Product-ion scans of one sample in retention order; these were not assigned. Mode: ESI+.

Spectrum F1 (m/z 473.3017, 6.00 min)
(473.3043 100) (433.1091 14) (95.0937 9) (451.1256 8) (393.1609 7) (347.1821 6) (190.1284 6) (112.0829 6) (450.1714 6) (175.1022 5) (199.0370 5) (157.0840 5) (409.1350 5) (314.1782 4) (283.1266 4) (199.9242 4) (301.1298 4) (432.1652 3)

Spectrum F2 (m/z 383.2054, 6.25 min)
(383.2090 100) (281.1318 11) (283.2621 8) (327.1488 8) (256.1726 7) (302.1410 7) (115.0715 6) (187.0247 6) (331.0302 6) (347.2633 6) (365.2495 6) (191.1799 6) (321.2346 5) (341.1943 4) (295.1632 4) (271.1330 4) (301.1397 4) (288.0922 2) (337.2427 2) (311.1407 1)

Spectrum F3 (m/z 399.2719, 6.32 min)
(399.2716 100) (309.2757 16) (299.1624 8) (253.1019 6) (325.1361 6) (397.2534 6) (380.1282 6) (397.2979 5) (297.3032 5) (142.0940 5) (301.1506 4) (181.0751 4) (139.1039 4) (339.2191 4) (268.2166 4) (227.8937 1)

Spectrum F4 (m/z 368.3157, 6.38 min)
(368.3189 100) (106.0891 60) (88.0778 21) (307.2634 16) (350.3132 13) (218.9917 5) (324.3228 5) (95.0865 4) (159.1193 3) (278.1757 3) (107.0931 3) (309.2839 3) (200.1045 3) (259.9515 2) (179.1864 2) (99.0800 2) (364.7436 1)

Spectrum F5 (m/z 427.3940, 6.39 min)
(324.3253 100) (325.3309 37) (427.3887 26) (385.1813 9) (333.2907 4) (425.3035 4) (326.1512 4) (206.1194 4) (359.2366 4) (238.1257 3) (309.2769 3) (279.2370 3) (355.1511 3) (190.9570 3) (387.2926 3) (139.1102 3) (251.2284 3) (164.1391 2) (407.1714 2) (391.2793 2) (320.2824 2) (246.2155 2)

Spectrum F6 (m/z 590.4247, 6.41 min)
(590.4175 100) (573.3998 48) (177.1204 24) (277.0901 23) (574.4053 23) (173.1313 21) (188.0987 20) (121.0620 19) (195.0951 19) (248.2044 18) (265.2537 17) (239.1491 15) (246.9763 15) (221.1340 14) (436.2492 14) (170.1234 14) (292.2333 12) (434.1332 11) (509.3935 11) (190.1590 10) (209.1078 10) (349.1423 9)

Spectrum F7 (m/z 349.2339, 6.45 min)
(109.0693 100) (285.2342 86) (288.9145 71) (319.9324 59)

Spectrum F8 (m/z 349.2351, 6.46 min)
(349.2319 100) (282.1388 10) (293.1618 10) (331.1853 8) (166.0768 7) (316.1559 7) (159.0768 6) (123.0762 5) (347.3430 5) (329.1975 5) (285.2380 3)

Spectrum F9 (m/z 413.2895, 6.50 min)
(413.2877 100) (411.2383 11) (99.0384 7) (205.0838 7) (190.1069 6) (268.2278 5) (332.2270 5) (189.0102 5) (317.1956 4) (353.2116 4) (333.1855 4) (351.1567 3) (354.1320 3) (398.2764 2)

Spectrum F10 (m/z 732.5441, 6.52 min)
(732.5439 100) (133.0837 10) (221.1353 7) (89.0559 7) (715.5093 6) (102.0681 5) (199.0991 5) (211.0508 5) (184.0748 5) (215.2152 4) (265.1642 4) (392.0789 4) (134.0893 4) (113.1333 4) (307.1917 4) (379.1656 4) (117.0939 3) (325.2204 3) (399.1166 3) (90.0667 3) (257.2412 3) (309.1787 3)

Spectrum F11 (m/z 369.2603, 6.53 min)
(369.2627 100) (327.0774 13) (367.2625 7) (328.0898 5) (124.0819 4) (91.0574 4) (285.1643 4) (177.1161 4) (205.0762 4) (324.3191 3) (336.1888 3) (169.1583 3) (367.2923 3) (178.0129 3) (207.2168 3) (268.2549 2) (287.0291 2) (94.9463 1) (85.1015 1) (127.9819 1) (366.4317 1)

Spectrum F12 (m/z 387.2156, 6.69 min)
(148.9865 100) (385.2931 94) (387.2151 38) (167.0000 27) (139.0726 19) (385.1782 19) (194.1925 18) (100.1130 14) (351.2697 12) (291.2837 10) (131.0701 10) (367.3015 9) (338.1882 9) (341.0056 6)

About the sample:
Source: Homo sapiens
MS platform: maXis
Preparation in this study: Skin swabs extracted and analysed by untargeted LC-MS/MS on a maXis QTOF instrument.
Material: skin swab
Clinical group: psoriasis
Data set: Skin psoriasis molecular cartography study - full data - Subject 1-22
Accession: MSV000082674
